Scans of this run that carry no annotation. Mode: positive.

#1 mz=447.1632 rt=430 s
| m/z | Int. |
| :--- | :--- |
| 429.194 | 1000 |
| 415.178 | 556 |
| 415.128 | 636 |
| 411.179 | 477 |
| 406.154 | 490 |
| 397.167 | 491 |
| 387.181 | 490 |
| 369.170 | 532 |
| 351.159 | 501 |
| 341.175 | 531 |
| 323.165 | 485 |
| 309.149 | 618 |
| 159.081 | 618 |
| 107.086 | 561 |

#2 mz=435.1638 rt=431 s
| m/z | Int. |
| :--- | :--- |
| 417.193 | 1000 |
| 403.182 | 551 |
| 399.180 | 513 |
| 385.166 | 556 |
| 371.187 | 759 |
| 357.171 | 780 |
| 343.153 | 487 |
| 339.159 | 796 |
| 311.164 | 687 |
| 311.128 | 681 |
| 297.149 | 747 |
| 255.140 | 534 |
| 229.122 | 591 |
| 227.107 | 561 |

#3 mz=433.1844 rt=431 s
| m/z | Int. |
| :--- | :--- |
| 415.171 | 1000 |
| 401.161 | 761 |
| 397.202 | 364 |
| 387.179 | 493 |
| 369.168 | 503 |
| 355.154 | 601 |
| 337.143 | 473 |
| 313.144 | 398 |
| 309.149 | 622 |
| 295.170 | 415 |
| 295.134 | 545 |
| 267.138 | 423 |
| 227.107 | 374 |
| 171.117 | 413 |

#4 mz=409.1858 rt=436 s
| m/z | Int. |
| :--- | :--- |
| 409.189 | 1000 |
| 391.176 | 776 |
| 377.161 | 523 |
| 359.149 | 536 |
| 345.170 | 378 |
| 331.154 | 729 |
| 317.139 | 375 |
| 313.144 | 502 |
| 303.159 | 390 |
| 299.128 | 470 |
| 285.149 | 479 |
| 271.133 | 509 |
| 253.123 | 405 |
| 229.122 | 407 |

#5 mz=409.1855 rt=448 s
| m/z | Int. |
| :--- | :--- |
| 409.188 | 1000 |
| 391.174 | 455 |
| 377.162 | 267 |
| 373.162 | 293 |
| 363.180 | 265 |
| 359.149 | 344 |
| 345.170 | 308 |
| 331.154 | 490 |
| 313.143 | 434 |
| 299.128 | 277 |
| 285.148 | 304 |
| 271.133 | 395 |
| 257.117 | 266 |
| 229.123 | 280 |

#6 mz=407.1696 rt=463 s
| m/z | Int. |
| :--- | :--- |
| 407.168 | 1000 |
| 389.201 | 144 |
| 389.151 | 111 |
| 375.141 | 171 |
| 357.171 | 111 |
| 347.148 | 126 |
| 343.191 | 120 |
| 329.175 | 138 |
| 329.138 | 160 |
| 311.164 | 110 |
| 301.143 | 117 |
| 283.133 | 124 |
| 255.138 | 109 |
| 241.123 | 116 |

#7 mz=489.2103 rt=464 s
| m/z | Int. |
| :--- | :--- |
| 489.213 | 1000 |
| 471.200 | 114 |
| 457.185 | 89 |
| 338.228 | 115 |
| 241.123 | 62 |
| 197.166 | 58 |
| 159.117 | 52 |
| 157.101 | 63 |
| 145.065 | 50 |
| 134.100 | 101 |
| 119.086 | 86 |
| 116.089 | 50 |
| 109.101 | 66 |
| 107.086 | 57 |

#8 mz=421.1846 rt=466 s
| m/z | Int. |
| :--- | :--- |
| 421.189 | 1000 |
| 403.170 | 137 |
| 389.161 | 111 |
| 375.178 | 79 |
| 371.146 | 95 |
| 361.164 | 90 |
| 343.154 | 107 |
| 329.138 | 90 |
| 325.143 | 86 |
| 315.159 | 107 |
| 297.149 | 107 |
| 283.133 | 86 |
| 255.138 | 104 |
| 241.123 | 94 |

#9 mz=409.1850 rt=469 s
| m/z | Int. |
| :--- | :--- |
| 391.172 | 863 |
| 359.148 | 624 |
| 331.154 | 1000 |
| 317.139 | 630 |
| 313.143 | 810 |
| 299.127 | 712 |
| 289.144 | 589 |
| 285.149 | 730 |
| 271.133 | 882 |
| 243.138 | 702 |
| 229.122 | 620 |
| 225.129 | 679 |
| 211.112 | 586 |
| 187.112 | 609 |

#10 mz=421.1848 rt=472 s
| m/z | Int. |
| :--- | :--- |
| 421.189 | 1000 |
| 403.169 | 141 |
| 389.158 | 99 |
| 371.146 | 77 |
| 361.166 | 101 |
| 357.169 | 82 |
| 343.154 | 147 |
| 329.138 | 102 |
| 325.144 | 81 |
| 297.149 | 112 |
| 283.133 | 92 |
| 269.119 | 88 |
| 255.138 | 116 |
| 133.101 | 91 |

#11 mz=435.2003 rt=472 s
| m/z | Int. |
| :--- | :--- |
| 435.204 | 1000 |
| 417.192 | 282 |
| 403.179 | 217 |
| 403.135 | 137 |
| 385.167 | 150 |
| 371.185 | 139 |
| 357.169 | 269 |
| 339.158 | 159 |
| 331.189 | 174 |
| 329.174 | 141 |
| 311.164 | 148 |
| 297.148 | 218 |
| 279.138 | 145 |
| 255.139 | 155 |

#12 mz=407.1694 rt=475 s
| m/z | Int. |
| :--- | :--- |
| 407.167 | 1000 |
| 389.200 | 133 |
| 389.153 | 146 |
| 375.141 | 169 |
| 347.147 | 124 |
| 329.175 | 200 |
| 329.138 | 134 |
| 311.164 | 113 |
| 301.144 | 119 |
| 283.133 | 148 |
| 269.151 | 148 |
| 269.120 | 152 |
| 255.139 | 149 |
| 241.123 | 131 |

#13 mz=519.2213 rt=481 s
| m/z | Int. |
| :--- | :--- |
| 519.221 | 1000 |
| 501.204 | 68 |
| 487.202 | 118 |
| 237.128 | 73 |
| 215.108 | 70 |
| 189.091 | 89 |
| 185.097 | 80 |
| 175.076 | 69 |
| 173.096 | 72 |
| 135.081 | 79 |
| 121.102 | 72 |
| 119.086 | 78 |
| 109.065 | 75 |
| 93.070 | 89 |

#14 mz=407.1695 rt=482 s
| m/z | Int. |
| :--- | :--- |
| 407.167 | 1000 |
| 389.201 | 109 |
| 375.141 | 144 |
| 357.171 | 108 |
| 343.190 | 106 |
| 329.175 | 144 |
| 329.138 | 132 |
| 315.160 | 129 |
| 311.164 | 108 |
| 283.138 | 109 |
| 269.152 | 127 |
| 269.120 | 106 |
| 241.123 | 115 |
| 227.107 | 127 |

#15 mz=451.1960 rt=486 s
| m/z | Int. |
| :--- | :--- |
| 451.201 | 1000 |
| 433.176 | 114 |
| 419.172 | 94 |
| 373.164 | 99 |
| 355.192 | 92 |
| 355.155 | 84 |
| 341.138 | 103 |
| 327.159 | 80 |
| 313.143 | 91 |
| 299.128 | 91 |
| 225.127 | 98 |
| 173.096 | 80 |
| 159.117 | 80 |
| 109.065 | 80 |

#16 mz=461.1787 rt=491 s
| m/z | Int. |
| :--- | :--- |
| 443.208 | 1000 |
| 429.195 | 451 |
| 417.189 | 475 |
| 383.187 | 577 |
| 365.175 | 453 |
| 337.180 | 424 |
| 337.145 | 358 |
| 187.112 | 360 |
| 175.112 | 353 |
| 173.096 | 394 |
| 123.081 | 358 |
| 119.086 | 433 |
| 107.086 | 484 |
| 105.070 | 358 |

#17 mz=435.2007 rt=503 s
| m/z | Int. |
| :--- | :--- |
| 417.186 | 1000 |
| 403.176 | 757 |
| 399.178 | 592 |
| 375.180 | 582 |
| 357.169 | 994 |
| 343.153 | 616 |
| 339.158 | 597 |
| 325.143 | 669 |
| 311.164 | 685 |
| 297.149 | 681 |
| 283.132 | 578 |
| 241.123 | 554 |
| 223.113 | 607 |
| 105.070 | 567 |

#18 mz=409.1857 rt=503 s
| m/z | Int. |
| :--- | :--- |
| 377.158 | 1000 |
| 349.166 | 560 |
| 331.154 | 955 |
| 317.138 | 701 |
| 313.143 | 743 |
| 299.128 | 664 |
| 289.144 | 555 |
| 271.132 | 821 |
| 253.123 | 611 |
| 243.138 | 596 |
| 229.123 | 686 |
| 211.112 | 573 |
| 187.112 | 561 |
| 133.101 | 567 |

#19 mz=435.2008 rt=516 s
| m/z | Int. |
| :--- | :--- |
| 417.189 | 802 |
| 403.177 | 719 |
| 385.163 | 976 |
| 357.170 | 869 |
| 343.154 | 680 |
| 339.159 | 772 |
| 329.174 | 868 |
| 325.144 | 810 |
| 311.164 | 672 |
| 297.148 | 1000 |
| 269.153 | 862 |
| 225.128 | 733 |
| 183.117 | 669 |
| 133.101 | 672 |

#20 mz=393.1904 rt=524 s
| m/z | Int. |
| :--- | :--- |
| 393.196 | 1000 |
| 375.180 | 335 |
| 361.164 | 277 |
| 343.154 | 223 |
| 333.170 | 271 |
| 315.159 | 401 |
| 301.143 | 279 |
| 297.149 | 293 |
| 283.133 | 287 |
| 273.149 | 233 |
| 269.154 | 245 |
| 255.138 | 406 |
| 199.112 | 227 |
| 119.086 | 204 |

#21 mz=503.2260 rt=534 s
| m/z | Int. |
| :--- | :--- |
| 503.228 | 1000 |
| 485.207 | 104 |
| 471.199 | 74 |
| 425.195 | 64 |
| 279.173 | 63 |
| 251.143 | 74 |
| 227.107 | 70 |
| 177.091 | 66 |
| 161.096 | 63 |
| 159.117 | 68 |
| 135.080 | 67 |
| 133.101 | 65 |
| 119.085 | 63 |
| 95.086 | 63 |

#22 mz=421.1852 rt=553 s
| m/z | Int. |
| :--- | :--- |
| 421.179 | 1000 |
| 389.197 | 117 |
| 389.156 | 104 |
| 385.163 | 107 |
| 371.186 | 122 |
| 343.190 | 113 |
| 329.175 | 124 |
| 329.138 | 111 |
| 325.179 | 100 |
| 283.170 | 99 |
| 269.118 | 112 |
| 241.122 | 116 |
| 199.112 | 105 |
| 157.101 | 109 |

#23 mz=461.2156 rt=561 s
| m/z | Int. |
| :--- | :--- |
| 429.191 | 1000 |
| 401.197 | 569 |
| 383.183 | 617 |
| 351.158 | 820 |
| 183.117 | 532 |
| 173.096 | 567 |
| 159.117 | 599 |
| 157.102 | 564 |
| 147.080 | 561 |
| 133.101 | 589 |
| 119.086 | 677 |
| 107.086 | 890 |
| 95.085 | 840 |
| 93.070 | 534 |

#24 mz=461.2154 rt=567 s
| m/z | Int. |
| :--- | :--- |
| 461.221 | 1000 |
| 443.101 | 141 |
| 429.190 | 82 |
| 425.236 | 51 |
| 337.181 | 53 |
| 199.111 | 53 |
| 173.096 | 62 |
| 171.117 | 58 |
| 133.101 | 67 |
| 123.080 | 50 |
| 121.101 | 89 |
| 119.086 | 66 |
| 109.065 | 50 |
| 107.085 | 78 |

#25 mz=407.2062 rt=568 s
| m/z | Int. |
| :--- | :--- |
| 407.211 | 1000 |
| 375.181 | 220 |
| 347.184 | 173 |
| 329.176 | 231 |
| 315.159 | 237 |
| 311.163 | 190 |
| 297.149 | 241 |
| 287.163 | 208 |
| 269.154 | 269 |
| 255.138 | 219 |
| 241.160 | 168 |
| 187.112 | 177 |
| 107.086 | 161 |
| 95.086 | 171 |

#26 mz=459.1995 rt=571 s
| m/z | Int. |
| :--- | :--- |
| 441.227 | 1000 |
| 381.206 | 844 |
| 223.149 | 616 |
| 223.112 | 618 |
| 173.096 | 834 |
| 157.101 | 618 |
| 147.081 | 655 |
| 145.101 | 846 |
| 123.080 | 732 |
| 119.086 | 757 |
| 107.086 | 683 |
| 95.086 | 670 |
| 93.070 | 689 |
| 81.070 | 757 |

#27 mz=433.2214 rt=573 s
| m/z | Int. |
| :--- | :--- |
| 433.225 | 1000 |
| 415.214 | 165 |
| 401.200 | 135 |
| 383.186 | 216 |
| 355.192 | 259 |
| 323.163 | 158 |
| 295.170 | 159 |
| 239.143 | 145 |
| 173.096 | 143 |
| 171.117 | 139 |
| 157.101 | 152 |
| 123.080 | 152 |
| 119.085 | 173 |
| 107.086 | 142 |

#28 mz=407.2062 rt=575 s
| m/z | Int. |
| :--- | :--- |
| 407.211 | 1000 |
| 375.180 | 344 |
| 357.169 | 319 |
| 347.185 | 301 |
| 329.174 | 320 |
| 315.159 | 406 |
| 297.149 | 248 |
| 269.153 | 331 |
| 255.139 | 214 |
| 245.153 | 223 |
| 171.117 | 225 |
| 157.101 | 218 |
| 119.086 | 216 |
| 95.085 | 236 |

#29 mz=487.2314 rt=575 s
| m/z | Int. |
| :--- | :--- |
| 487.236 | 1000 |
| 255.138 | 63 |
| 239.143 | 66 |
| 229.122 | 68 |
| 227.108 | 63 |
| 199.111 | 119 |
| 145.101 | 69 |
| 133.102 | 89 |
| 129.102 | 88 |
| 123.081 | 71 |
| 121.101 | 65 |
| 107.085 | 89 |
| 95.085 | 89 |
| 81.070 | 78 |

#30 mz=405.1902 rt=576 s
| m/z | Int. |
| :--- | :--- |
| 405.187 | 1000 |
| 387.221 | 113 |
| 373.163 | 148 |
| 369.167 | 85 |
| 355.154 | 90 |
| 345.170 | 110 |
| 327.195 | 115 |
| 327.157 | 90 |
| 285.148 | 104 |
| 271.169 | 84 |
| 267.138 | 86 |
| 225.128 | 107 |
| 211.112 | 86 |
| 157.101 | 102 |

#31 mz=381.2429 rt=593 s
| m/z | Int. |
| :--- | :--- |
| 381.244 | 1000 |
| 303.196 | 29 |
| 243.138 | 29 |
| 229.123 | 28 |
| 211.113 | 32 |
| 187.112 | 30 |
| 173.096 | 30 |
| 159.117 | 37 |
| 154.123 | 36 |
| 145.043 | 67 |
| 129.048 | 45 |
| 107.086 | 37 |
| 95.086 | 33 |
| 93.070 | 31 |

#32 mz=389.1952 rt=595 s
| m/z | Int. |
| :--- | :--- |
| 389.192 | 1000 |
| 371.221 | 128 |
| 371.182 | 95 |
| 357.168 | 177 |
| 329.173 | 128 |
| 311.163 | 142 |
| 297.147 | 114 |
| 283.169 | 107 |
| 269.152 | 164 |
| 255.137 | 118 |
| 251.142 | 91 |
| 209.132 | 96 |
| 171.117 | 96 |
| 133.101 | 95 |

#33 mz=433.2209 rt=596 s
| m/z | Int. |
| :--- | :--- |
| 401.193 | 605 |
| 313.179 | 469 |
| 295.170 | 492 |
| 281.154 | 506 |
| 197.133 | 539 |
| 187.111 | 563 |
| 175.112 | 572 |
| 149.096 | 502 |
| 145.101 | 501 |
| 135.080 | 519 |
| 119.086 | 1000 |
| 109.065 | 677 |
| 107.085 | 632 |
| 95.086 | 560 |

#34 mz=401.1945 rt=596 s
| m/z | Int. |
| :--- | :--- |
| 401.192 | 1000 |
| 384.182 | 103 |
| 383.221 | 67 |
| 369.206 | 56 |
| 369.168 | 93 |
| 341.208 | 64 |
| 323.162 | 74 |
| 309.149 | 53 |
| 281.153 | 77 |
| 171.014 | 71 |
| 121.101 | 69 |
| 109.101 | 56 |
| 107.085 | 80 |
| 93.070 | 65 |

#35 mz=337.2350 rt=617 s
| m/z | Int. |
| :--- | :--- |
| 337.236 | 1000 |
| 319.225 | 219 |
| 249.183 | 324 |
| 235.167 | 260 |
| 235.131 | 177 |
| 221.115 | 278 |
| 207.100 | 203 |
| 165.089 | 156 |
| 137.057 | 214 |
| 125.021 | 308 |
| 119.085 | 169 |
| 109.101 | 173 |
| 107.085 | 220 |
| 95.085 | 187 |

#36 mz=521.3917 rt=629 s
| m/z | Int. |
| :--- | :--- |
| 521.392 | 1000 |
| 489.366 | 122 |
| 299.059 | 76 |
| 223.064 | 76 |
| 171.117 | 72 |
| 137.096 | 66 |
| 133.101 | 66 |
| 123.117 | 64 |
| 121.101 | 115 |
| 119.086 | 62 |
| 111.045 | 72 |
| 107.086 | 63 |
| 95.086 | 152 |
| 81.070 | 64 |

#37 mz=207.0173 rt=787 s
| m/z | Int. |
| :--- | :--- |
| 207.017 | 32 |
| 184.001 | 168 |
| 165.991 | 89 |
| 156.991 | 132 |
| 133.975 | 452 |
| 116.972 | 75 |
| 115.964 | 1000 |

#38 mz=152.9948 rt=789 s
| m/z | Int. |
| :--- | :--- |
| 140.975 | 125 |
| 135.970 | 189 |
| 129.979 | 171 |
| 117.959 | 298 |
| 112.018 | 527 |
| 111.968 | 394 |
| 101.011 | 124 |
| 100.014 | 290 |
| 98.017 | 85 |
| 98.007 | 457 |
| 97.010 | 75 |
| 89.002 | 1000 |
| 88.952 | 77 |
| 88.004 | 176 |

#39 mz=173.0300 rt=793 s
| m/z | Int. |
| :--- | :--- |
| 173.030 | 64 |
| 150.014 | 1000 |
| 149.940 | 134 |
| 145.035 | 32 |
| 132.004 | 145 |
| 131.930 | 33 |
| 122.019 | 581 |
| 99.003 | 105 |
| 90.903 | 53 |

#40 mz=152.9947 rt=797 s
| m/z | Int. |
| :--- | :--- |
| 140.975 | 118 |
| 135.970 | 185 |
| 129.979 | 359 |
| 117.959 | 370 |
| 112.018 | 396 |
| 111.968 | 640 |
| 101.011 | 136 |
| 100.014 | 314 |
| 98.007 | 751 |
| 97.010 | 116 |
| 89.002 | 1000 |
| 88.952 | 150 |
| 88.023 | 120 |
| 88.004 | 212 |

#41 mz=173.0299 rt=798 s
| m/z | Int. |
| :--- | :--- |
| 173.030 | 45 |
| 150.014 | 1000 |
| 149.940 | 55 |
| 132.004 | 137 |
| 122.019 | 549 |
| 99.003 | 113 |

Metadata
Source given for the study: environmental samples
Acquired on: Q Exactive
Preparation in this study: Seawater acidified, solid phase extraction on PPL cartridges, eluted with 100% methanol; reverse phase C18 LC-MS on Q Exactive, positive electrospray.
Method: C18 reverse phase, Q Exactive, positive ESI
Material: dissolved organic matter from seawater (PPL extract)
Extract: solid phase extraction (PPL), methanol
Project: Lab ETNP 2017 and 2018
Keywords: DOM, marine metabolomes
